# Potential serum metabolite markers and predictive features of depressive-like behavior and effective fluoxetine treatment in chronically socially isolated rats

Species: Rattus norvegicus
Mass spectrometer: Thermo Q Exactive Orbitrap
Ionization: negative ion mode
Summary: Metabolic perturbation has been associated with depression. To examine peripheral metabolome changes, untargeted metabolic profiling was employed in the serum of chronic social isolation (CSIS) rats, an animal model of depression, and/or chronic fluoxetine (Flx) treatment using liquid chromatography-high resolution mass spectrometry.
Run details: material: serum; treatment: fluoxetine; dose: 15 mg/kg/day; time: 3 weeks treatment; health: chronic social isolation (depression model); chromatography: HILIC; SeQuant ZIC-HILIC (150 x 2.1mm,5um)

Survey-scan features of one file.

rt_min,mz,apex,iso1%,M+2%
1.01,395.2441,1.5e5,-,-
1.01,123.0829,1.5e5,-,-
1.01,155.0725,1.1e5,-,-
1.01,141.0933,1.0e5,-,-
1.01,161.0465,9.7e4,-,-
1.01,269.1755,8.8e4,-,-
1.01,139.1140,8.4e4,-,-
1.01,167.1087,8.3e4,-,-
1.01,68.9956,7.7e4,-,-
1.01,125.0986,7.6e4,-,-
1.07,66.0097,5.1e5,-,-
1.07,885.5504,5.1e5,54,-
1.07,87.0093,4.7e5,-,-
1.07,126.9372,4.6e5,-,-
1.07,291.0663,4.5e5,-,-
1.07,116.9085,4.2e5,-,-
1.07,118.9054,4.1e5,-,-
1.07,92.0352,3.2e5,-,-
1.07,128.9343,2.6e5,-,-
1.07,96.0099,2.4e5,-,-
1.07,175.0620,1.9e5,-,-
1.07,116.9299,1.9e5,-,-
1.07,75.0089,1.8e5,-,-
1.07,120.9025,1.4e5,-,-
1.07,135.9721,1.2e5,-,-
1.07,115.9220,1.1e5,-,-
1.07,71.0139,8.2e4,-,-
1.13,204.1245,3.0e4,-,-
1.18,218.1038,2.2e5,-,-
1.18,256.0650,1.4e5,-,-
1.18,172.0414,8.6e4,-,-
1.18,146.9672,6.8e4,-,-
1.18,412.1974,6.2e4,-,-
1.18,261.0439,6.1e4,-,-
1.18,281.0988,5.8e4,-,-
1.18,118.0173,2.6e4,-,-
1.24,181.0879,4.3e5,-,-
1.24,398.2182,4.1e5,-,-
1.24,281.0124,4.0e5,12,-
1.24,371.1992,3.5e5,-,-
1.24,211.1346,9.6e4,-,-
1.24,173.1191,6.8e4,-,-
1.24,235.0283,6.2e4,-,-
1.24,514.2846,2.1e4,-,-
1.24,141.9248,1.9e4,-,-
1.29,159.1037,4.8e5,-,-
1.29,240.9895,2.0e5,-,-
1.29,215.1295,1.9e5,-,-
1.29,227.1295,1.3e5,-,-
1.29,299.2589,1.3e5,-,-
1.29,195.0304,1.1e5,-,-
1.29,239.1294,5.4e4,-,-
1.35,201.1139,4.4e5,-,-
1.35,375.2176,3.4e5,-,-
1.35,437.2909,3.2e5,-,-
1.35,163.0411,2.4e5,-,-
1.35,145.0881,2.3e5,-,-
1.35,60.2458,1.9e5,-,-
1.35,430.2081,1.8e5,-,-
1.35,199.0983,1.7e5,-,-
1.35,179.0722,1.4e5,-,-
1.35,225.1138,1.3e5,-,-
1.35,223.0980,1.3e5,-,-
1.35,377.2335,1.2e5,-,-
1.35,391.2129,1.2e5,-,-
1.35,122.0261,5.4e4,-,-
1.35,269.1396,5.0e4,-,-
1.41,321.2104,4.9e5,-,-
1.41,240.9690,4.3e5,-,-
1.41,83.0255,3.7e5,-,-
1.41,125.9301,1.1e5,-,-
1.41,243.1236,8.1e4,-,-
1.41,213.1136,7.2e4,-,-
1.41,297.1708,7.1e4,-,-
1.41,231.1239,6.3e4,-,-
1.41,283.1551,5.5e4,-,-
1.41,204.0305,3.7e4,-,-
1.41,134.0008,3.4e4,-,-
1.41,94.0055,3.1e4,-,-
1.41,169.0517,2.7e4,-,-
1.46,91.0043,3.7e5,-,-
1.46,132.8690,3.2e5,-,-
1.46,337.2052,3.2e5,-,-
1.46,134.8662,2.2e5,-,-
1.51,161.0829,4.2e5,-,-
1.51,79.9561,3.0e5,-,-
1.51,136.8641,1.2e5,-,-
1.57,217.0721,2.8e5,-,-
1.57,217.1084,2.4e5,-,-
1.57,128.0366,2.3e5,-,-
1.57,156.0677,2.1e5,-,-
1.57,79.9545,1.7e5,-,-
1.62,160.8978,3.1e5,-,-
1.62,162.8951,2.8e5,-,-
1.62,134.8959,2.3e5,-,-
1.62,197.8086,2.0e5,-,-
1.62,144.0465,1.5e5,-,-
1.62,199.8057,1.2e5,-,-
1.62,195.8115,1.1e5,-,-
1.67,230.1036,2.4e5,-,-
1.67,142.0519,1.1e5,-,-
1.67,203.0931,8.8e4,-,-
1.67,130.9311,7.0e4,-,-
1.73,245.0488,2.4e5,-,-
1.73,324.0005,2.1e5,-,-
1.78,265.0750,4.0e5,-,-
1.78,188.9504,2.5e5,-,-
1.78,243.9680,1.0e5,-,-
1.78,231.0685,8.5e4,-,-
1.84,337.0387,2.6e5,-,-
1.84,136.8929,5.2e4,-,-
1.84,265.1478,3.8e4,-,-
1.89,100.9345,1.6e5,-,-
1.89,216.0879,1.1e5,-,-
1.89,159.0307,3.8e4,-,-
1.94,429.1947,3.8e5,21,-
1.94,319.1396,2.5e5,-,-
1.94,207.0127,1.9e5,-,-
1.94,89.0426,6.5e4,-,-
1.94,279.0001,5.5e4,-,-
2.00,231.0334,2.8e5,-,-
2.00,152.9873,2.7e5,-,-
2.00,199.0076,2.4e5,-,-
2.00,243.0331,2.0e5,-,-
2.00,192.9817,1.4e5,-,-
2.00,248.0961,1.4e5,-,-
2.00,73.0266,1.1e5,-,-
2.00,353.0337,1.0e5,-,-
2.00,135.9721,8.8e4,-,-
2.00,117.0338,7.6e4,-,-
2.00,289.0383,7.5e4,-,-
2.00,125.9301,6.5e4,-,-
2.00,276.0179,5.9e4,-,-
2.05,216.9449,3.8e5,-,-
2.05,274.0389,1.4e5,-,-
2.05,247.0280,1.4e5,-,-
2.05,191.9981,1.4e5,-,-
2.05,236.0964,1.4e5,-,-
2.05,278.9236,4.5e4,-,-
2.10,75.0089,4.9e5,7,-
2.10,257.0280,3.6e5,-,-
2.10,172.9554,2.6e5,-,-
2.10,885.5500,7.5e4,-,-
2.16,180.8797,3.6e5,-,-
2.16,250.0722,3.1e5,-,-
2.16,653.3018,1.1e5,-,-
2.16,320.1171,9.7e4,-,-
2.16,158.0832,4.0e4,-,-
2.16,857.5187,3.2e4,-,-
2.21,74.0249,2.1e5,-,-
2.21,187.0620,7.8e4,-,-
2.21,158.9021,6.5e4,-,-
2.21,201.9975,5.0e4,-,-
2.21,114.9376,3.5e4,-,-
2.21,385.1505,2.3e4,-,-
2.27,117.0570,2.3e5,-,-
2.27,216.9815,2.1e5,-,-
2.27,155.9076,3.4e4,-,-
2.32,279.0721,3.8e5,-,-
2.32,96.9610,1.8e5,-,-
2.32,144.0313,7.5e4,-,-
2.32,249.0806,4.0e4,-,-
2.37,231.0333,1.5e5,-,-
2.37,190.0518,8.1e4,-,-
2.37,193.0183,4.0e4,-,-
2.37,415.1790,3.9e4,-,-
2.37,79.9558,3.5e4,-,-
2.43,217.0180,5.1e5,9,-
2.43,251.0596,4.6e5,-,-
2.43,135.0464,4.1e5,-,-
2.43,238.9692,2.0e5,-,-
2.43,311.0230,1.4e5,-,-
2.43,165.0413,1.1e5,-,-
2.43,239.0597,6.8e4,-,-
2.43,209.0674,5.2e4,-,-
2.43,309.1376,3.8e4,-,-
2.48,108.0468,1.5e5,-,-
2.48,259.1296,8.2e4,-,-
2.54,146.0470,4.9e5,-,-
2.54,116.0519,1.7e5,-,-
2.54,262.9865,8.2e4,-,-
2.54,136.8928,7.9e4,-,-
2.54,188.0361,7.3e4,-,-
2.54,186.0462,7.0e4,-,-
2.54,220.0654,4.1e4,-,-
2.54,179.0391,3.8e4,-,-
2.54,185.1190,2.7e4,-,-
2.54,201.0387,1.7e4,-,-
2.59,635.4529,3.4e5,35,-
2.59,134.8959,3.0e5,-,-
2.59,187.0427,2.6e5,-,-
2.59,102.0206,1.6e5,-,-
2.59,229.0178,1.5e5,-,-
2.59,670.4179,1.2e5,46,-
2.59,496.2732,1.2e5,32,-
2.59,356.1538,9.3e4,-,-
2.59,199.8057,6.4e4,-,-
2.59,135.8959,3.4e4,-,-
2.59,162.8401,2.9e4,-,-
2.59,343.1397,2.8e4,-,-
